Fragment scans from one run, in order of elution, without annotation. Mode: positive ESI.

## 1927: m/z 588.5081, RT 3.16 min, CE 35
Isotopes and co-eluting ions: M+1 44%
588.508/100.00
282.116/1.41
570.497/1.38
453.021/1.33
131.929/1.30
353.974/1.19
562.780/1.19
224.057/1.19
167.190/1.16

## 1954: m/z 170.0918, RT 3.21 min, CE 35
68.049/100.00
93.057/96.71
125.070/86.52
56.036/59.47
138.065/57.48
102.007/49.01
51.956/48.04
72.005/45.25
164.961/44.63
160.951/42.52
53.942/41.68
55.027/39.84

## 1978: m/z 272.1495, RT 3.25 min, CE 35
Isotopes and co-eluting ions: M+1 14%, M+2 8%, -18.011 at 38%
59.060/100.00
81.033/76.90
236.128/55.13
123.080/53.32
114.054/51.81
272.147/41.97
86.053/38.06
88.075/35.82
74.060/35.13
154.089/31.27

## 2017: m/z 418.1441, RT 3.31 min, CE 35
339.362/100.00
197.765/94.87
400.921/92.09
314.916/90.72
216.825/90.28
257.269/88.18
368.921/85.99
69.000/74.56

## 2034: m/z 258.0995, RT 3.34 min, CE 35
86.060/100.00
56.057/61.57
115.996/55.18
78.027/52.15
62.984/49.80

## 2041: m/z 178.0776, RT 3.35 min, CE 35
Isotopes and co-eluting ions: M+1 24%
88.021/100.00
70.992/54.64
133.050/49.34
104.970/48.44
166.136/46.36

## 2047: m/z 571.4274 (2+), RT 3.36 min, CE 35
133.085/100.00
177.111/64.55
173.463/62.89
443.366/17.40
341.341/16.85
293.096/16.83
812.581/16.76
321.576/15.73
433.766/15.62
117.090/15.10
317.864/14.98
221.640/14.84
205.303/14.58
183.526/13.00
178.114/12.57
119.554/10.28
115.865/10.17
140.371/10.17
127.356/9.91
119.693/9.38
115.050/8.99

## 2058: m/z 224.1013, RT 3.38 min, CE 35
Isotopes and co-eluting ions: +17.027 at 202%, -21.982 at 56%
74.875/100.00
70.065/90.10
96.080/88.15

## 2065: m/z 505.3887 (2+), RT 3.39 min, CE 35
173.462/100.00
133.085/90.14
177.111/47.68
362.221/39.55
221.137/36.43
963.801/15.80
511.202/15.77
547.330/15.06
520.669/13.55
327.497/13.01
752.289/12.90
579.072/12.79
298.809/12.59
466.130/12.38
259.295/12.03
310.123/12.03
339.487/11.68
273.645/11.47
191.564/11.33
121.385/9.19
134.093/9.09
109.124/8.56
104.286/8.25
121.635/8.09

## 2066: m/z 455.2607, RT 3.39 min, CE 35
128.070/100.00
379.197/68.12
282.144/52.78
397.209/51.17
269.111/49.10
72.081/32.35
254.113/31.79
147.043/31.40
388.254/29.64
270.134/29.08
156.065/27.42

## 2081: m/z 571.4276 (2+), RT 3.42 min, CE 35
133.085/100.00
173.465/95.02
173.454/46.97
177.111/37.38
428.262/25.98
861.663/25.46
221.137/17.98
199.625/17.68
644.677/17.60
785.497/16.93
334.655/15.97
856.758/15.60
509.890/14.26
232.399/14.10
526.706/14.01
356.801/13.75
264.138/13.64
131.070/13.44
157.482/12.92
212.271/12.48
146.195/12.32
137.325/9.64
115.299/9.45
114.268/9.00
107.195/7.75

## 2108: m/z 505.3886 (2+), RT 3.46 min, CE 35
133.085/100.00
177.111/42.46
173.461/35.57
362.220/34.64
147.359/33.59
147.368/22.40
591.354/21.85
221.137/20.43
931.688/19.75
147.377/19.60
900.852/19.42
251.544/19.37
717.183/19.31
648.646/19.08
117.090/16.61
223.559/16.48
347.066/16.10
332.533/15.59
341.342/15.58
228.515/15.50
260.273/15.23
217.892/15.05
147.340/14.28
147.349/14.16
172.460/13.46
158.979/13.31
143.241/12.24
127.312/12.02
147.079/11.80
129.651/11.77
149.832/11.62
120.725/11.33
136.346/10.89
128.136/10.88
116.449/10.66
99.257/7.76

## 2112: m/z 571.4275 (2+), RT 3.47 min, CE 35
133.085/100.00
177.112/37.18
563.414/26.39
409.246/23.11
829.505/22.56
915.462/19.26
221.138/18.08
117.090/17.66
173.464/17.53
338.531/17.46
225.299/17.40
420.477/16.89
501.292/16.78
146.853/16.54
140.811/14.59
243.741/14.25
160.079/13.99
135.366/13.33
172.489/12.89
159.136/12.32
121.458/11.47
113.409/10.57
108.653/10.38

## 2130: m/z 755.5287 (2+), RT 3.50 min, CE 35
133.085/100.00
173.462/59.96
354.832/28.54
1062.595/28.37
830.543/28.25
144.511/28.10
167.037/27.76
221.138/25.81
201.751/25.10
357.112/24.71
273.720/24.16
180.238/23.80
377.462/23.49
357.467/22.75
235.201/22.72
238.604/22.63
168.592/21.02
159.191/20.78
146.504/20.09
148.944/19.87
173.558/19.35

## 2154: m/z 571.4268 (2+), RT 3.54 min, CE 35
133.085/100.00
173.457/45.21
177.111/43.68
173.466/17.36
563.415/16.78
296.159/16.49
117.090/15.26
889.974/15.15
408.364/14.65
207.637/14.33
437.045/14.31
181.812/13.33
242.953/12.68
211.144/12.66
359.430/12.54
190.438/12.52
249.489/12.51
175.096/11.07
130.241/10.86
134.089/10.17
117.897/9.70
124.492/9.06
122.208/8.91

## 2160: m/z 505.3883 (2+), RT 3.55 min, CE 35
173.462/100.00
133.085/52.98
177.111/23.73
381.980/22.16
362.724/20.87
405.924/19.81
560.516/19.37
144.490/17.98
277.485/17.19
147.980/17.16
196.149/17.04
192.430/16.91
177.873/16.78
151.894/16.56
325.502/16.49
134.089/16.47
164.779/15.43
287.260/15.17
106.720/13.57
120.154/13.02
122.098/12.57
101.815/11.61

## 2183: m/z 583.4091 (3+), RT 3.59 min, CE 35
538.536/100.00
173.462/94.14
257.171/57.32
399.773/55.86
303.997/55.13
638.258/53.32
196.657/50.63
541.555/49.83
177.112/47.41

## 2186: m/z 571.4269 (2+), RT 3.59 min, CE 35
133.085/100.00
173.464/37.60
177.112/27.54
173.456/25.00
199.124/24.00
221.137/23.60
428.762/16.19
196.383/14.03
266.856/13.61
117.090/13.13
437.774/13.00
492.101/12.88
124.080/12.57
434.422/12.46
120.450/10.88
129.439/10.30
143.313/9.44
163.563/9.38
146.776/9.02
149.135/8.99
132.350/8.25
117.763/8.24
115.862/8.17

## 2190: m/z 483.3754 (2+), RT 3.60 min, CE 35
133.085/100.00
173.458/52.34
147.365/48.27
147.356/46.80
284.178/42.58
173.466/39.60
147.375/36.87
283.173/35.23
606.645/28.66
437.218/28.32
147.346/27.95
203.103/27.27
206.667/23.78
140.670/22.88
150.934/21.46
147.337/20.50
136.844/19.59
118.885/19.25
118.858/17.80
119.301/16.25
110.270/15.83
107.068/15.20
101.360/14.90
106.422/14.86
108.426/13.82

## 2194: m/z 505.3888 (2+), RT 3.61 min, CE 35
133.085/100.00
173.460/87.79
177.111/45.63
362.222/29.25
221.137/27.64
221.641/17.99
238.732/16.03
172.406/15.92
511.726/15.82
327.780/15.15
453.716/14.99
251.657/14.90
391.150/14.87
213.587/14.18
143.222/13.11
131.626/12.65
128.357/12.42
205.118/11.95
148.416/11.31
129.327/11.29
123.490/11.02
115.307/10.91
125.482/10.66
124.080/10.43
103.618/10.31
126.545/10.23
102.066/9.34
108.355/8.62
107.601/8.57
99.824/7.99
104.494/7.86

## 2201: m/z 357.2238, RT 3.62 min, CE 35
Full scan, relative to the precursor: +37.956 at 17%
296.294/100.00
70.065/42.16
65.987/24.56
62.982/23.69
178.040/23.46
212.200/23.25
239.800/22.42
274.864/21.79
260.039/20.57
277.975/19.89

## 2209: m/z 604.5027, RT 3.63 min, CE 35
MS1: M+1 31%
604.502/100.00
586.492/2.48
572.589/1.81
183.151/1.70
119.142/1.50

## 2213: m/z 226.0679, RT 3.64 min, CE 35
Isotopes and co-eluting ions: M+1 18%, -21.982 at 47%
226.068/100.00
147.360/34.20
173.458/33.45
147.369/27.49
147.349/27.44
147.341/19.40
99.438/19.18
173.466/18.08
108.713/17.68
88.245/17.50
147.379/17.50
147.331/17.14
121.294/16.70
173.133/16.64
183.324/15.17
57.600/15.08
82.136/15.04
59.862/14.26

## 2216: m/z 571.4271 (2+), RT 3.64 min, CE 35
173.462/100.00
133.085/52.83
177.111/27.49
983.170/15.53
221.137/14.44
1080.970/12.76
689.810/11.77
435.544/11.74
333.712/11.33
371.226/10.25
356.292/10.11
257.228/9.40
260.291/9.39
142.122/8.89
208.273/8.37
168.711/8.36
165.944/8.30
126.866/8.24
136.135/8.03
122.809/7.66
173.227/7.59
149.749/7.50
118.959/7.09
126.213/6.89
121.853/6.71
117.090/6.52
111.685/6.21

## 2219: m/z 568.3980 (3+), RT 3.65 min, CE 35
551.450/100.00
147.354/88.50
177.111/69.91
147.363/69.58
173.457/61.21
147.372/49.77
1031.872/43.69
147.380/43.62
173.464/41.00
897.723/39.42
260.805/38.04
905.556/37.24
319.075/37.13
282.431/36.94
283.175/34.95
194.923/34.04
141.789/32.20
147.346/31.94
203.930/31.57
147.336/30.49
226.679/29.60
212.793/29.11
206.399/28.76
147.388/27.55
151.362/27.48
180.413/27.27
147.397/24.93

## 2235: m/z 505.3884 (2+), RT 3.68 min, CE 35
133.085/100.00
177.111/67.24
362.221/38.99
221.137/35.23
173.462/26.71
199.125/24.84
591.357/20.95
360.647/18.04
488.362/17.15
496.874/16.99
788.098/16.02
405.511/15.76
326.457/14.95
334.914/14.69
200.119/14.18
193.886/13.90
407.170/13.70
117.090/13.40
164.081/12.81
194.003/12.78
190.588/12.51
160.998/12.48
160.737/12.44
143.074/11.82
118.579/11.25
169.747/11.17
143.160/10.57
120.297/10.10
136.075/10.09
133.230/9.82
115.458/8.89
122.198/8.73

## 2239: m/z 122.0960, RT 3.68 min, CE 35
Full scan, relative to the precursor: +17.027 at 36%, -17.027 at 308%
105.069/100.00
79.054/15.36
103.054/15.16
95.049/12.26
122.096/7.33
77.038/5.77
105.044/3.88
81.044/3.74
82.052/3.25

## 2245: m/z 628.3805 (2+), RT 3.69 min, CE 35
173.456/100.00
173.466/92.38
133.085/72.36
355.069/33.74
371.101/33.72
363.788/32.13
476.837/29.76
1218.330/22.77
754.224/20.87
581.964/20.73
611.356/20.58
814.184/20.43
199.096/19.89
920.531/19.74
834.697/19.31
299.060/19.24
404.933/18.76
252.255/18.03
196.250/17.92
292.257/17.48
237.298/16.22
157.057/15.76
267.693/15.43
115.829/13.77
131.090/13.48
122.412/12.71
138.975/11.91
116.202/11.30

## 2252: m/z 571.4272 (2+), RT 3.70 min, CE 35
133.085/100.00
173.458/65.04
177.112/46.29
221.137/30.54
648.226/16.58
428.761/15.12
117.090/12.38
147.799/11.38
126.205/10.39
127.304/10.13
125.116/9.90

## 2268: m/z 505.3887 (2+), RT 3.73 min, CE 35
133.085/100.00
173.462/53.32
177.111/44.48
362.221/43.51
221.137/34.86
764.518/19.93
360.205/19.57
222.751/17.04
283.174/16.70
181.605/16.44
285.940/16.19
356.266/16.16
250.470/15.76
195.385/15.55
238.456/15.27
140.267/14.67
150.999/14.22
228.779/13.95
178.662/13.79
126.650/13.27
122.983/11.80
112.936/11.22
117.090/10.42

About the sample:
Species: Homo sapiens
Acquired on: Obitrap ID-X Tribrid
Run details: method: HILIC, positive ESI, metabolomics; decomposition stage: Skeletonised; time: 834 days post-mortem; clinical group: deceased body donor; material: tibial bone
Dataset: The “ForensOMICS” approach to forensic post-mortem interval estimation: combining metabolomics, lipidomics and proteomics for the analysis human skeletal remains
Accession: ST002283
